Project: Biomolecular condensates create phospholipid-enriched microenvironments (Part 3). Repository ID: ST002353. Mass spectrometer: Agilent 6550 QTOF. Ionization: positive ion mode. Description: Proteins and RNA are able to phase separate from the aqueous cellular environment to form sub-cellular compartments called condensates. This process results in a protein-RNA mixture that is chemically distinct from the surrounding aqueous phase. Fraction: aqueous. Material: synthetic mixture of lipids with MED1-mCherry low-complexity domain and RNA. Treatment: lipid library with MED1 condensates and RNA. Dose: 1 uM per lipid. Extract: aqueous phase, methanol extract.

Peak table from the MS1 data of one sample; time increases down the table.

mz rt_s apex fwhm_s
174.077 1551 3.0e4 13
137.060 1551 2.6e4 13
247.131 1551 2.6e4 13
227.201 1551 2.5e4 14
205.159 1551 2.2e4 14
303.200 1551 2.1e4 14
199.170 1551 2.0e4 11
267.195 1551 2.0e4 13
195.138 1551 1.9e4 14
207.175 1551 1.9e4 14
123.044 1551 1.8e4 14
219.104 1551 1.8e4 11
239.199 1551 1.7e4 14
340.215 1551 1.4e4 11
265.215 1551 1.4e4 11
256.191 1551 1.3e4 15
177.128 1551 1.2e4 15
267.231 1551 1.1e4 13
317.057 1551 1.1e4 17
239.233 1551 1.0e4 14
231.174 1551 9.6e3 11
119.087 1551 9.2e3 45
255.194 1551 8.3e3 13
137.097 1551 8.1e3 11
183.138 1551 8.0e3 14
285.212 1551 8.0e3 17
138.091 1553 2.8e4 20
241.217 1553 2.5e4 14
197.082 1553 2.3e4 13
181.050 1553 2.3e4 13
183.102 1553 2.1e4 13
259.199 1553 2.1e4 23
95.086 1553 1.7e4 14
287.236 1553 1.7e4 15
247.206 1553 1.6e4 14
247.227 1553 1.5e4 11
195.175 1553 1.3e4 15
211.132 1553 1.3e4 13
123.081 1553 1.3e4 16
181.160 1553 1.2e4 11
270.177 1553 1.2e4 8
217.121 1553 1.2e4 13
279.230 1553 1.2e4 14
261.186 1553 1.2e4 11
163.111 1553 1.1e4 14
173.089 1553 1.1e4 27
233.155 1553 1.0e4 15
109.066 1553 1.0e4 11
281.210 1553 1.0e4 13
229.179 1553 1.0e4 14
177.057 1553 9.8e3 13
139.112 1553 8.7e3 12
190.108 1553 8.4e3 13
159.103 1553 7.5e3 20
269.175 1554 3.7e4 14
282.279 1554 2.3e4 14
213.185 1554 2.2e4 14
153.091 1554 1.8e4 14
213.113 1554 1.7e4 13
310.127 1554 1.5e4 12
280.164 1554 1.5e4 13
281.175 1554 1.4e4 13
269.209 1554 1.2e4 13
236.097 1554 1.1e4 13
229.174 1554 1.0e4 14
232.155 1554 1.0e4 14
99.044 1554 1.0e4 15
247.095 1554 9.5e3 13
143.107 1554 9.0e3 12
344.211 1554 9.0e3 6
181.086 1554 9.0e3 13
207.139 1554 8.9e3 10
241.180 1554 8.9e3 11
207.103 1554 8.5e3 11
643.167 1554 7.3e3 15
267.153 1557 4.1e4 10
322.233 1557 3.9e4 10
384.253 1557 3.8e4 10
155.065 1557 3.1e4 10
177.083 1557 2.8e4 10
270.201 1557 2.6e4 10
95.080 1557 2.1e4 10
123.039 1557 2.0e4 10
363.153 1557 1.9e4 10
199.164 1557 1.9e4 10
171.096 1557 1.6e4 10
258.171 1557 1.6e4 10
253.172 1557 1.3e4 10
282.239 1557 1.3e4 10
181.154 1557 1.2e4 10
268.222 1557 1.1e4 10
179.137 1557 1.1e4 10
102.086 1557 1.1e4 10
228.227 1557 1.0e4 10
137.091 1557 1.0e4 10
324.211 1557 1.0e4 10
121.058 1557 9.3e3 10
327.073 1557 9.2e3 10
239.227 1557 9.2e3 10
163.034 1558 3.4e4 10
183.096 1558 2.1e4 10
213.180 1558 2.1e4 10
127.070 1558 1.7e4 10
233.185 1558 1.4e4 10
292.193 1558 1.3e4 10
167.101 1558 1.2e4 10
254.142 1558 1.2e4 10
275.159 1558 1.1e4 10
199.092 1558 1.1e4 10
122.091 1558 9.6e3 9
99.039 1558 9.5e3 10
191.138 1558 8.7e3 10
241.146 1559 1.1e4 43
322.239 1560 4.2e4 76
338.234 1560 4.1e4 76
155.071 1560 3.9e4 76
46.065 1560 3.3e4 76
270.207 1560 2.9e4 76
336.238 1560 2.2e4 28
303.201 1560 2.0e4 76
371.260 1560 2.0e4 49
175.112 1560 1.9e4 76
214.091 1560 1.9e4 76
289.249 1560 1.6e4 93
181.123 1560 1.5e4 76
283.266 1560 1.5e4 50
359.086 1560 1.4e4 27
343.226 1560 1.3e4 18
386.256 1560 1.2e4 92
267.232 1560 1.1e4 22
233.155 1560 1.1e4 13
191.144 1560 9.7e3 20
347.070 1560 9.3e3 6
331.189 1560 8.8e3 13
231.175 1560 8.6e3 10
101.060 1560 7.9e3 6
269.169 1561 3.8e4 10
215.123 1561 3.6e4 10
327.202 1561 3.1e4 10
323.129 1561 2.9e4 10
227.195 1561 2.6e4 10
247.125 1561 2.4e4 10
341.192 1561 2.2e4 10
303.195 1561 2.2e4 10
197.076 1561 2.0e4 10
210.115 1561 1.6e4 10
287.230 1561 1.6e4 10
213.107 1561 1.6e4 10
193.117 1561 1.5e4 10
227.123 1561 1.4e4 10
353.231 1561 1.4e4 9
339.223 1561 1.3e4 10
201.082 1561 1.3e4 10
253.210 1561 1.3e4 10
211.126 1561 1.3e4 10
270.170 1561 1.2e4 10
198.152 1561 1.1e4 10
281.205 1561 9.4e3 10
255.188 1561 8.2e3 10
356.244 1562 3.9e4 76
204.115 1562 3.7e4 76
327.208 1562 3.5e4 76
342.227 1562 2.8e4 93
273.221 1562 1.7e4 76
265.215 1562 1.5e4 20
229.088 1562 1.4e4 76
340.212 1562 1.4e4 7
339.227 1562 1.3e4 57
275.166 1562 1.3e4 76
279.230 1562 1.2e4 20
274.202 1562 9.3e3 31
169.123 1562 9.2e3 9
299.163 1563 3.0e4 76
347.184 1563 2.8e4 76
247.131 1563 2.5e4 76
239.199 1563 1.6e4 76
296.213 1564 3.8e4 10
295.099 1564 3.4e4 10
107.044 1564 3.1e4 10
313.188 1564 2.8e4 9
227.154 1564 2.7e4 10
241.211 1564 2.5e4 10
255.153 1564 2.3e4 10
420.327 1564 2.2e4 9
267.189 1564 2.0e4 10
191.101 1564 2.0e4 10
279.263 1564 1.6e4 10
132.061 1564 1.6e4 10
280.158 1564 1.5e4 10
247.200 1564 1.4e4 10
314.091 1564 1.4e4 9
242.170 1564 1.4e4 10
281.243 1564 1.1e4 10
173.082 1564 1.1e4 10
232.150 1564 1.0e4 10
303.264 1564 9.0e3 10
177.050 1564 8.9e3 10
207.133 1564 8.8e3 10
269.175 1565 4.1e4 76
241.180 1565 8.4e3 12
